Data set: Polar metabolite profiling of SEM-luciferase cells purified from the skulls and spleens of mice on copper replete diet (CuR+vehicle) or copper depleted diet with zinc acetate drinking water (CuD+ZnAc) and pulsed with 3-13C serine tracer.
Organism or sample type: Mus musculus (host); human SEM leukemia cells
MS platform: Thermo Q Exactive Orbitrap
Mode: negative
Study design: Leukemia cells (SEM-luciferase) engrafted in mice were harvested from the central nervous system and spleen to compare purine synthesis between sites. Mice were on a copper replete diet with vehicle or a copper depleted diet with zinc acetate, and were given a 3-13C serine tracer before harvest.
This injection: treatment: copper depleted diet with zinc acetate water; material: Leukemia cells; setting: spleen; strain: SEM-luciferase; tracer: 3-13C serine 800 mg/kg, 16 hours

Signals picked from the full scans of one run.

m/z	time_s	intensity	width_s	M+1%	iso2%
455.973	115	9.8e5	29	-	-
239.060	115	7.5e5	9	-	-
427.000	115	7.5e5	20	-	-
394.008	115	6.8e5	21	-	-
81.046	115	5.9e5	96	-	-
251.484	115	5.6e5	9	-	-
437.177	115	5.0e5	13	-	-
551.958	115	4.8e5	16	-	-
313.239	115	4.4e5	30	-	-
410.003	115	3.8e5	16	-	-
273.479	115	3.7e5	9	-	-
378.810	115	3.4e5	22	-	-
299.187	115	3.2e5	25	-	-
480.311	115	3.0e5	7	-	-
152.985	115	3.0e5	10	-	-
255.161	115	2.9e5	17	-	-
108.004	115	2.9e5	15	-	-
420.034	116	1.6e6	22	-	-
350.986	116	1.4e6	11	-	-
393.023	116	1.3e6	18	-	-
584.360	116	1.3e6	22	36	-
458.971	116	9.4e5	11	-	-
352.982	116	7.2e5	16	-	-
498.291	116	7.0e5	15	-	-
503.975	116	6.7e5	15	-	-
213.150	116	6.6e5	28	-	-
536.506	116	5.2e5	25	-	-
639.902	116	4.9e5	11	-	-
854.598	116	4.0e5	26	-	-
308.991	116	3.6e5	21	-	-
291.161	116	3.6e5	23	-	-
338.108	116	3.5e5	21	-	-
229.181	116	2.8e5	14	-	-
229.987	116	2.8e5	13	-	-
849.610	116	2.6e5	16	-	-
257.213	116	2.4e5	14	-	-
199.171	117	1.5e6	30	-	-
185.969	117	1.0e6	30	-	-
226.009	117	6.9e5	24	-	-
289.981	117	6.3e5	28	-	-
828.581	117	5.6e5	36	56	-
199.134	117	5.3e5	25	-	-
422.951	117	5.1e5	21	-	-
378.969	117	4.7e5	6	-	-
211.135	117	4.6e5	23	-	-
368.318	117	4.6e5	24	-	-
332.975	117	4.4e5	13	-	-
223.029	117	4.1e5	16	-	-
778.580	117	3.0e5	20	-	-
251.166	117	2.9e5	15	-	-
290.117	117	2.5e5	7	-	-
270.208	118	9.4e5	18	-	-
228.023	118	9.3e5	28	-	-
409.986	118	6.0e5	17	-	-
225.150	118	5.3e5	23	-	-
213.187	118	5.3e5	21	-	-
262.065	118	4.2e5	10	-	-
409.238	118	3.3e5	11	-	-
98.025	118	2.8e5	10	-	-
96.960	118	2.7e5	10	-	-
206.164	119	1.1e6	23	-	-
236.106	119	7.8e5	25	-	-
185.155	119	7.1e5	18	-	-
591.945	119	4.4e5	13	-	-
215.166	119	4.4e5	24	-	-
335.224	119	4.0e5	21	-	-
806.596	119	3.2e5	26	-	-
171.139	120	3.1e6	21	-	-
210.041	120	8.8e5	24	-	-
313.166	120	8.3e5	88	-	-
249.150	120	7.4e5	16	-	-
114.936	120	5.2e5	29	-	-
421.228	120	4.5e5	36	-	-
173.010	120	3.8e5	22	-	-
741.530	120	3.3e5	24	-	-
556.328	122	1.2e6	22	30	-
201.114	122	5.9e5	20	-	-
223.135	122	4.8e5	25	-	-
332.985	122	4.0e5	13	-	-
287.223	122	3.7e5	7	-	-
457.978	122	3.7e5	13	-	-
139.938	122	3.5e5	11	-	-
322.074	122	3.2e5	8	-	-
376.974	122	3.0e5	15	-	-
311.224	122	3.0e5	9	-	-
343.214	122	2.6e5	10	-	-
183.139	122	2.5e5	16	-	-
158.127	123	7.0e5	23	-	-
211.098	123	5.2e5	46	-	-
256.192	123	5.0e5	20	-	-
214.010	123	4.9e5	13	-	-
221.155	123	4.9e5	33	-	-
227.185	123	4.6e5	36	-	-
293.140	123	4.4e5	62	-	-
522.238	123	3.4e5	22	-	-
582.344	123	2.9e5	10	-	-
351.219	123	2.1e5	5	-	-
457.055	124	2.3e6	11	24	-
258.008	124	2.0e6	18	-	-
212.013	124	1.7e6	11	-	-
